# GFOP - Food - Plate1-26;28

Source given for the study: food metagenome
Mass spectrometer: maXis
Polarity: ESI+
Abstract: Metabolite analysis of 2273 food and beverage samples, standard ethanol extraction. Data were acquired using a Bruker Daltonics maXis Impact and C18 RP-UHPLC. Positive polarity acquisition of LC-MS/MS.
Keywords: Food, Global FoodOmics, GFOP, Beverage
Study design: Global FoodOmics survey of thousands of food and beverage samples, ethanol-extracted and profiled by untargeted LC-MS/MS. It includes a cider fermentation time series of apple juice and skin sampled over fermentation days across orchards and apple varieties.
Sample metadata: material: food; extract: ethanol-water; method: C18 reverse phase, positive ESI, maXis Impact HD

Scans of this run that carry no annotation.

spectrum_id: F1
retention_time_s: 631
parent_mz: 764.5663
Mz: [764.5664, 195.0003, 575.5043, 337.2677, 594.5152, 184.0716, 129.0528, 467.3329, 149.0806]
rel_int: [100, 9, 6, 3, 3, 3, 3, 2, 2]

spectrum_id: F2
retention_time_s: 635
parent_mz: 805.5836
Mz: [805.5800, 525.3405, 526.3453, 184.0744, 146.9809, 527.3542, 747.4598]
rel_int: [100, 26, 5, 2, 2, 1, 1]

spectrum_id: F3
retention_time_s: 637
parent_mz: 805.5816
Mz: [805.5797, 525.3401, 526.3409, 623.4982, 184.0717, 146.9822, 190.9027]
rel_int: [100, 21, 6, 2, 2, 2, 2]

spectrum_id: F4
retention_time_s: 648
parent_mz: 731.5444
Mz: [731.5439, 451.3031, 452.3075, 184.0718, 507.3995]
rel_int: [100, 31, 9, 4, 2]

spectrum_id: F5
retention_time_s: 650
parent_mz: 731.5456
Mz: [731.5477, 451.3030, 452.2997, 184.0764, 729.3434, 727.9753]
rel_int: [100, 43, 6, 5, 4, 4]

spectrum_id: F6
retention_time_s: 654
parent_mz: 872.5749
Mz: [872.5764, 575.4995, 547.3981, 417.2494, 649.4186, 849.5796, 475.2843, 707.4507]
rel_int: [100, 13, 5, 4, 4, 3, 3, 3]

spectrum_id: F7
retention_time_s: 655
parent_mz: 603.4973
Mz: [603.4970, 321.2393, 601.4756]
rel_int: [100, 12, 6]

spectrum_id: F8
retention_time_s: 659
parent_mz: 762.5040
Mz: [164.0070, 762.5054, 621.4866, 120.9650, 599.5062, 719.4652, 622.4917, 720.4712, 600.5119, 439.2272, 337.2709, 184.0730, 639.4955, 601.5173, 721.4896, 599.4224, 145.9984, 263.2365, 623.4805, 721.4528, 264.2435, 593.4436, 457.2326]
rel_int: [100, 99, 82, 52, 51, 47, 27, 26, 24, 15, 13, 11, 8, 7, 7, 7, 7, 6, 6, 6, 5, 5, 5]

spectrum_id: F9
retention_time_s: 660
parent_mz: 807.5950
Mz: [807.5960, 525.3424, 526.3400, 805.5786, 527.3561]
rel_int: [100, 20, 7, 2, 2]

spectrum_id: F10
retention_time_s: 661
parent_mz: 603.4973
Mz: [603.4969, 321.2414, 601.5258, 600.4270, 322.2430, 601.4434, 323.2582, 300.2215, 365.1086]
rel_int: [100, 11, 6, 5, 5, 4, 4, 3, 3]

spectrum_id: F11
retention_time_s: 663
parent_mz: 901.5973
Mz: [901.6022, 326.0612, 601.5170, 899.1315, 879.5847, 784.4870, 649.4144, 417.2452, 591.3730]
rel_int: [100, 6, 5, 4, 4, 3, 3, 3, 3]

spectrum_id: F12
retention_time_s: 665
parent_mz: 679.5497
Mz: [679.5497, 677.4479, 677.4899, 677.5393, 339.2461, 676.5573, 341.3050, 677.3173]
rel_int: [100, 5, 4, 3, 3, 2, 1, 1]

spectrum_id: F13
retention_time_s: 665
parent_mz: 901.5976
Mz: [901.5988, 601.5204, 879.1148, 326.0476, 707.4635, 290.0406, 533.3298]
rel_int: [100, 13, 6, 6, 6, 5, 5]

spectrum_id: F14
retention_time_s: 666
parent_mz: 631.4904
Mz: [631.4916, 629.0969, 628.7573, 629.4258, 629.7689, 629.5584, 629.3717, 177.0850, 207.0949, 628.4880]
rel_int: [100, 34, 29, 16, 7, 6, 6, 5, 3, 2]

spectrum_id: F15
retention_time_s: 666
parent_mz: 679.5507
Mz: [679.5487, 339.2504, 677.5219, 677.4697, 677.4162, 395.2793, 677.5698]
rel_int: [100, 9, 4, 4, 3, 3, 2]

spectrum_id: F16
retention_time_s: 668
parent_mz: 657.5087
Mz: [657.5067, 655.4416]
rel_int: [100, 3]

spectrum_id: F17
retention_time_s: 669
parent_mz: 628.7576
Mz: [628.7603, 319.2247, 313.2691, 625.4224, 355.2809, 375.2516, 493.4147, 319.1892]
rel_int: [100, 13, 10, 9, 8, 7, 7, 6]

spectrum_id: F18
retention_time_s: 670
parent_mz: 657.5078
Mz: [657.5065, 319.2242, 375.2507]
rel_int: [100, 7, 4]

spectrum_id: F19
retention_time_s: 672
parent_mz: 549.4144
Mz: [549.4141, 411.3416, 355.2789, 327.2491, 412.3534, 383.3151, 433.3247, 349.2318, 299.2211, 377.2677, 155.1418, 434.3354, 350.2420, 328.2604, 356.2828]
rel_int: [100, 15, 9, 9, 9, 7, 7, 6, 5, 5, 4, 4, 4, 3, 3]

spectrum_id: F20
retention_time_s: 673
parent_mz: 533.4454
Mz: [533.4468, 531.4865, 381.8077, 531.3831, 426.7958]
rel_int: [100, 17, 7, 6, 5]

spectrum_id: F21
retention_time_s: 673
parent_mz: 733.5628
Mz: [733.5612, 451.3051, 731.4879, 452.3011, 732.0031, 573.4993, 595.4911, 164.0067]
rel_int: [100, 46, 12, 11, 6, 5, 4, 4]

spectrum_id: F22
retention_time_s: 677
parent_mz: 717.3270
Mz: [549.4124, 550.4144, 573.4908, 574.4918, 439.3793, 551.4203, 299.2214, 714.4758, 575.4971, 461.3667]
rel_int: [100, 33, 15, 12, 8, 7, 5, 4, 4, 3]

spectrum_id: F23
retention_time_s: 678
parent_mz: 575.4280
Mz: [575.4283, 271.1905, 293.1734, 465.3942, 437.3610, 409.3305, 573.4276, 381.3025, 459.3413, 466.3996, 487.3725, 573.4930, 438.3677, 573.3167]
rel_int: [100, 21, 13, 11, 8, 6, 5, 5, 4, 4, 4, 4, 4, 3]

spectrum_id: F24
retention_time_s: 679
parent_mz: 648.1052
Mz: [648.1056, 645.4769, 646.5092]
rel_int: [100, 13, 7]

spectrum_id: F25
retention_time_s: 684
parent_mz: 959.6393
Mz: [959.6414, 707.4628, 957.6637, 87.0430, 957.1732, 117.0900, 475.2922]
rel_int: [100, 5, 5, 4, 3, 3, 3]

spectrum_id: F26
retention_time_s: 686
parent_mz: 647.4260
Mz: [647.4266, 644.4412, 632.4202, 643.9437, 644.9482]
rel_int: [100, 17, 8, 8, 7]

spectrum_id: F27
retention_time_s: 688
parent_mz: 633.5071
Mz: [633.5074, 563.4520, 321.2344, 563.4117, 631.4827, 562.4517]
rel_int: [100, 2, 2, 1, 1, 1]

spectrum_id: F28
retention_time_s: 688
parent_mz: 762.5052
Mz: [621.4841, 164.0072, 762.5078, 599.5033, 622.4897, 719.4612, 120.9643, 600.5079, 720.4585, 633.5024, 760.5211, 439.2221, 601.5151, 639.4940, 263.2383, 457.2280, 145.9956, 759.4689, 623.4947, 101.0692]
rel_int: [100, 88, 65, 53, 34, 33, 32, 24, 12, 12, 11, 9, 9, 9, 7, 7, 7, 6, 6, 5]

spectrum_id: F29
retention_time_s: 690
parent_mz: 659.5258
Mz: [659.5236, 339.2895, 321.2411, 627.5026, 657.9592]
rel_int: [100, 3, 3, 3, 3]

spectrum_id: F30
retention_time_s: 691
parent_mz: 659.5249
Mz: [659.5222, 321.2338, 657.5048, 657.4205]
rel_int: [100, 4, 3, 3]

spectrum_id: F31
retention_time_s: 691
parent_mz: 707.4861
Mz: [639.4956, 640.4988, 641.4971, 705.4800, 90.9773, 325.2101, 704.5523]
rel_int: [100, 51, 14, 5, 5, 4, 4]

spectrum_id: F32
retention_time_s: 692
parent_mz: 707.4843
Mz: [639.4980, 640.4984, 641.4954, 705.8009, 90.9737, 705.4395, 544.3330, 325.2116, 647.4888]
rel_int: [100, 45, 8, 7, 4, 4, 4, 3, 3]

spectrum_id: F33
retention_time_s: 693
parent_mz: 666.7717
Mz: [667.1047, 666.7722, 665.9463, 667.0247]
rel_int: [100, 97, 9, 6]

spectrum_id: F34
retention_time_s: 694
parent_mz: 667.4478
Mz: [667.4508, 665.4544, 475.2882, 651.4419]
rel_int: [100, 6, 5, 5]

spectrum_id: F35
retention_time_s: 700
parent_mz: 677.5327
Mz: [677.5320, 675.5182, 421.2902, 383.3169, 355.2836]
rel_int: [100, 31, 6, 6, 5]

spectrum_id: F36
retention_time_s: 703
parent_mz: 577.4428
Mz: [577.4446, 327.2531, 439.3780, 383.3173, 461.3640, 411.3445, 575.4077, 299.2191, 440.3867, 377.2690, 405.3008, 328.2571, 211.2017, 349.2376, 71.0835, 155.1448]
rel_int: [100, 21, 16, 10, 8, 7, 7, 6, 5, 5, 5, 4, 4, 4, 3, 3]

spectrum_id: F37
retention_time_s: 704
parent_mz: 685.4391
Mz: [685.4370, 683.4462]
rel_int: [100, 2]

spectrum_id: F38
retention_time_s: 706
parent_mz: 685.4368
Mz: [685.4367, 685.7860]
rel_int: [100, 1]

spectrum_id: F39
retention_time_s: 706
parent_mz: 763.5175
Mz: [101.0698, 164.0080, 120.9653, 621.4850, 599.5046, 719.4618, 763.5186, 622.4891, 102.0698, 720.4630, 761.5936, 146.0003, 600.5048]
rel_int: [100, 25, 19, 16, 14, 12, 10, 9, 7, 7, 5, 5, 4]

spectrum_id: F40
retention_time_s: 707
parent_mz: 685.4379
Mz: [685.4374]
rel_int: [100]
